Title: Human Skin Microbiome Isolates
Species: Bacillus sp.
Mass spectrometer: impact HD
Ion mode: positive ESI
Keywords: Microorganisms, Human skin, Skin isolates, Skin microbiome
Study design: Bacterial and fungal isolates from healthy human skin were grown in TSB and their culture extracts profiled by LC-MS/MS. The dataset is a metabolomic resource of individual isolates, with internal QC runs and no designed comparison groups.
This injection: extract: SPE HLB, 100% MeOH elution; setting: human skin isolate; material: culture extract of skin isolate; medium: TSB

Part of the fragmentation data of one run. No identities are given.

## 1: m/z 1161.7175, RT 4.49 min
{"peak_mz": [432.2483, 563.3467, 182.0997, 251.1300, 564.3495, 382.2307, 433.2517, 449.2755, 234.0980, 223.1333], "int": [100, 92, 68, 51, 36, 30, 30, 23, 17, 14]}

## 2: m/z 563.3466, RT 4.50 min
{"peak_mz": [182.0994, 251.1296, 223.1330, 209.1167, 432.2476, 145.0800, 183.1011, 143.0643, 136.0904, 157.0814], "int": [100, 58, 40, 34, 26, 26, 24, 21, 19, 19]}

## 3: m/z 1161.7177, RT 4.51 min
{"peak_mz": [432.2480, 563.3464, 182.0996, 251.1297, 564.3492, 382.2309, 433.2517, 565.3594, 449.2751, 234.0985], "int": [100, 91, 74, 53, 34, 30, 30, 25, 22, 20]}

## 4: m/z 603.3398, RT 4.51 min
{"peak_mz": [603.3393, 380.2130, 511.2744, 382.2274, 288.1456, 381.2162, 182.0995, 330.1583, 512.2791, 585.3303], "int": [100, 70, 36, 26, 21, 20, 14, 11, 11, 9]}

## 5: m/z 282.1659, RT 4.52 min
{"peak_mz": [182.0992, 136.0903, 119.0620, 143.0645, 131.0630, 129.0473, 108.0564, 134.0745, 117.0462, 164.0877], "int": [100, 84, 59, 43, 35, 35, 35, 33, 32, 31]}

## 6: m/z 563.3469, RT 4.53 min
{"peak_mz": [182.0995, 251.1295, 223.1332, 209.1161, 145.0801, 183.1006, 136.0904, 143.0643, 253.1444, 157.0813], "int": [100, 39, 33, 28, 28, 25, 24, 24, 23, 22]}

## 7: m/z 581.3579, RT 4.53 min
{"peak_mz": [182.0995, 253.1455, 251.1296, 183.1013, 223.1330, 136.0903, 225.1487, 209.1164, 157.0813, 145.0802], "int": [100, 32, 22, 19, 19, 18, 16, 16, 14, 13]}

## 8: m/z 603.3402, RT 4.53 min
{"peak_mz": [382.2281, 603.3395, 380.2122, 511.2750, 383.2320, 424.2410, 288.1455, 587.3434, 381.2173, 204.0828], "int": [100, 89, 65, 25, 24, 21, 20, 16, 15, 14]}

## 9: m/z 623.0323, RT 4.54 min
{"peak_mz": [540.0039, 623.0317, 477.9854, 558.0160, 475.9900, 393.9648, 455.9819, 413.9713, 415.9665, 331.9447], "int": [100, 97, 39, 31, 22, 22, 20, 14, 14, 12]}

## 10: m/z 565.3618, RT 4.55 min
{"peak_mz": [182.0994, 253.1451, 251.1297, 136.0901, 183.1012, 223.1328, 209.1166, 145.0801, 225.1488, 234.0977], "int": [100, 32, 29, 22, 21, 21, 20, 20, 19, 19]}

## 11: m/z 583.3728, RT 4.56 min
{"peak_mz": [182.0997, 251.1297, 253.1456, 223.1331, 183.1015, 136.0905, 209.1166, 225.1489, 157.0812, 145.0802], "int": [100, 27, 25, 23, 19, 17, 16, 15, 14, 13]}

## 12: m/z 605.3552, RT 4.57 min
{"peak_mz": [603.3405, 605.3547, 380.2131, 382.2288, 511.2757, 288.1460, 381.2153, 204.0836, 383.2314, 587.3436], "int": [100, 88, 73, 63, 29, 20, 17, 15, 15, 11]}
